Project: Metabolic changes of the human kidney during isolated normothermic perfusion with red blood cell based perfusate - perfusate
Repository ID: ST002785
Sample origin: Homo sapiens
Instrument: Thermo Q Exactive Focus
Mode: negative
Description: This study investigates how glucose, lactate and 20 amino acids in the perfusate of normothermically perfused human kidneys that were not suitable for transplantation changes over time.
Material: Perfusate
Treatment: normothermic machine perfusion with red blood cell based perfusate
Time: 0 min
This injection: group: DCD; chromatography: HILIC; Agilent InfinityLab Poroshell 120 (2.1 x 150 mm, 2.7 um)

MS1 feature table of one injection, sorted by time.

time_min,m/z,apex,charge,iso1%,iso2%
2.01,140.987,5.4e4,-,-,-
2.01,218.991,5.3e4,-,-,-
2.01,88.004,4.8e4,-,-,-
2.01,179.083,4.5e4,-,-,-
2.02,313.191,2.7e5,-,-,-
2.02,280.991,2.6e5,-,-,-
2.02,337.235,2.4e5,-,-,-
2.02,179.057,2.1e5,-,-,-
2.02,239.201,2.0e5,-,-,-
2.02,511.473,1.9e5,-,-,-
2.02,542.318,1.2e5,-,-,-
2.02,323.189,1.2e5,-,-,-
2.02,326.187,1.1e5,-,-,-
2.02,315.041,1.1e5,-,-,-
2.02,349.205,1.1e5,-,-,-
2.02,315.188,1.1e5,-,-,-
2.02,303.038,7.5e4,-,-,-
2.02,279.994,7.4e4,-,-,-
2.02,289.194,7.1e4,-,-,-
2.02,243.036,6.6e4,-,-,-
2.02,276.931,5.8e4,-,-,-
2.02,270.798,5.8e4,-,-,-
2.02,257.154,5.8e4,-,-,-
2.02,233.918,5.4e4,-,-,-
2.02,133.992,4.7e4,-,-,-
2.02,343.219,4.5e4,-,-,-
2.02,305.225,4.4e4,-,-,-
2.02,225.186,2.2e5,-,-,-
2.02,150.886,2.2e5,-,-,-
2.02,313.386,2.0e5,-,-,-
2.02,510.611,1.9e5,-,-,-
2.02,157.087,1.7e5,-,-,-
2.02,327.253,1.4e5,-,-,-
2.02,229.058,1.4e5,-,-,-
2.02,187.097,1.4e5,-,-,-
2.02,312.329,1.4e5,-,-,-
2.02,336.374,1.3e5,-,-,-
2.02,292.344,1.3e5,-,-,-
2.02,272.063,1.3e5,-,-,-
2.02,338.961,1.2e5,-,-,-
2.02,251.352,1.2e5,-,-,-
2.02,302.984,1.1e5,-,-,-
2.02,152.002,1.1e5,-,-,-
2.02,421.329,1.0e5,-,-,-
2.02,337.205,9.5e4,-,-,-
2.02,300.376,9.1e4,-,-,-
2.02,397.479,8.8e4,-,-,-
2.02,315.382,8.5e4,-,-,-
2.02,173.082,8.2e4,-,-,-
2.02,289.341,8.1e4,-,-,-
2.02,538.642,7.9e4,-,-,-
2.02,397.331,7.4e4,-,-,-
2.02,341.269,7.3e4,-,-,-
2.02,214.047,6.9e4,-,-,-
2.02,258.921,6.8e4,-,-,-
2.02,204.976,6.4e4,-,-,-
2.02,226.007,6.4e4,-,-,-
2.02,299.222,6.3e4,-,-,-
2.02,340.958,5.4e4,-,-,-
2.02,95.980,5.4e4,-,-,-
2.02,420.467,5.3e4,-,-,-
2.02,176.058,5.1e4,-,-,-
2.02,295.107,4.4e4,-,-,-
2.02,363.005,4.3e4,-,-,-
2.02,411.347,4.3e4,-,-,-
2.02,187.028,4.1e4,-,-,-
2.02,217.030,3.4e4,-,-,-
2.03,115.040,2.6e5,-,-,-
2.03,121.944,1.8e5,-,-,-
2.03,404.014,1.2e5,-,-,-
2.03,215.032,9.5e4,-,-,-
2.03,326.048,9.1e4,-,-,-
2.03,313.238,8.2e4,-,-,-
2.03,169.063,7.8e4,-,-,-
2.03,238.343,7.5e4,-,-,-
2.03,354.992,7.3e4,-,-,-
2.03,176.961,5.4e4,-,-,-
2.03,344.036,4.4e4,-,-,-
2.04,116.004,2.2e5,-,-,-
2.04,185.154,2.0e5,-,-,-
2.04,152.883,2.0e5,-,-,-
2.04,96.922,1.7e5,-,-,-
2.04,222.968,1.2e5,-,-,-
2.04,108.902,9.9e4,-,-,-
2.04,97.965,8.3e4,-,-,-
2.04,333.220,6.5e4,-,-,-
2.04,301.005,5.8e4,-,-,-
2.04,384.007,5.7e4,-,-,-
2.04,280.937,5.4e4,-,-,-
2.04,212.839,5.3e4,-,-,-
2.04,202.960,4.4e4,-,-,-
2.04,248.080,9.2e4,-,-,-
2.04,163.896,9.1e4,-,-,-
2.04,210.842,7.7e4,-,-,-
2.04,168.832,7.6e4,-,-,-
2.04,194.093,5.8e4,-,-,-
2.05,95.025,1.7e5,-,-,-
2.05,169.123,1.4e5,-,-,-
2.05,299.259,1.2e5,-,-,-
2.05,195.976,1.1e5,-,-,-
2.05,437.972,9.7e4,-,-,-
2.05,217.144,9.6e4,-,-,-
2.05,183.139,9.1e4,-,-,-
2.05,268.801,7.1e4,-,-,-
2.05,439.969,7.0e4,-,-,-
2.05,131.010,6.4e4,-,-,-
2.05,222.314,5.8e4,-,-,-
2.05,357.937,4.7e4,-,-,-
2.05,228.963,4.4e4,-,-,-
2.05,301.238,2.0e5,-,-,-
2.05,311.222,1.9e5,-,-,-
2.05,269.212,1.3e5,-,-,-
2.05,119.061,1.0e5,-,-,-
2.05,197.154,6.5e4,-,-,-
2.06,141.868,1.3e5,-,-,-
2.06,331.918,1.3e5,-,-,-
2.06,329.233,6.1e4,-,-,-
2.07,189.140,1.7e5,-,-,-
2.07,356.171,1.3e5,-,-,-
2.07,449.363,9.5e4,-,-,-
2.07,138.875,2.1e5,-,-,-
2.07,193.108,2.0e5,-,-,-
2.07,248.973,1.8e5,-,-,-
2.07,125.097,1.5e5,-,-,-
2.07,213.149,1.5e5,-,-,-
2.07,219.175,1.4e5,-,-,-
2.07,135.093,1.1e5,-,-,-
2.07,271.228,1.1e5,-,-,-
2.07,140.872,1.1e5,-,-,-
2.07,236.105,8.4e4,-,-,-
2.07,319.152,7.3e4,-,-,-
2.08,595.493,2.1e5,-,-,-
2.08,332.915,2.1e5,-,-,-
2.08,161.108,1.5e5,-,-,-
2.08,241.085,1.3e5,-,-,-
2.08,142.208,1.1e5,-,-,-
2.08,185.118,1.1e5,-,-,-
2.08,201.122,1.0e5,-,-,-
2.08,71.013,9.9e4,-,-,-
2.08,211.095,2.1e5,-,-,-
2.08,329.922,1.6e5,-,-,-
2.08,169.834,1.4e5,-,-,-
2.08,141.093,1.1e5,-,-,-
2.08,236.799,6.9e4,-,-,-
2.08,325.054,6.8e4,-,-,-
2.09,192.911,1.4e5,-,-,-
2.09,141.092,1.1e5,-,-,-
2.09,268.801,8.1e4,-,-,-
2.09,196.903,1.3e5,-,-,-
2.09,305.198,1.2e5,-,-,-
2.10,136.878,1.6e5,-,-,-
2.10,132.954,1.1e5,-,-,-
2.10,596.496,9.1e4,-,-,-
2.10,266.803,4.3e4,-,-,-
2.11,138.891,5.8e4,-,-,-
2.11,208.845,4.6e4,-,-,-
2.12,593.478,1.3e5,-,-,-
2.12,182.861,1.2e5,-,-,-
2.12,160.954,1.0e5,-,-,-
2.12,156.990,9.4e4,-,-,-
2.12,127.001,5.0e4,-,-,-
2.12,316.890,1.4e5,-,-,-
2.12,250.144,6.7e4,-,-,-
2.12,230.801,5.6e4,-,-,-
2.12,196.910,5.2e4,-,-,-
2.12,539.431,3.6e4,-,-,-
2.13,233.918,4.3e4,-,-,-
2.14,447.134,3.3e4,-,-,-
2.14,256.994,3.2e4,-,-,-
2.14,167.837,6.6e4,-,-,-
2.15,154.881,4.3e4,-,-,-
2.15,228.803,3.5e4,-,-,-
2.15,101.061,2.6e5,1,6,-
2.16,70.946,1.9e5,-,-,-
2.17,163.076,3.2e4,-,-,-
2.17,193.854,3.1e4,-,-,-
2.17,156.998,5.7e4,-,-,-
2.18,143.061,1.8e5,-,-,-
2.19,142.020,8.1e4,-,-,-
2.19,156.001,8.1e4,-,-,-
2.19,182.856,7.5e4,-,-,-
2.19,162.933,4.0e4,-,-,-
2.20,237.916,1.0e5,-,-,-
2.22,177.860,1.5e5,-,-,-
2.22,204.124,2.9e4,-,-,-
2.23,180.859,2.1e5,-,-,-
2.23,178.859,1.4e5,-,-,-
2.23,162.934,4.3e4,-,-,-
2.23,174.861,1.3e5,-,-,-
2.23,176.859,1.0e5,-,-,-
2.23,181.857,3.5e4,-,-,-
2.23,184.858,3.0e4,-,-,-
2.24,161.935,2.1e5,-,-,-
2.25,143.063,8.9e4,-,-,-
2.25,179.860,8.0e4,-,-,-
2.25,239.913,6.6e4,-,-,-
2.25,143.154,9.0e4,-,-,-
2.28,279.960,5.0e4,-,-,-
2.28,201.983,4.5e4,-,-,-
2.29,204.942,4.8e4,-,-,-
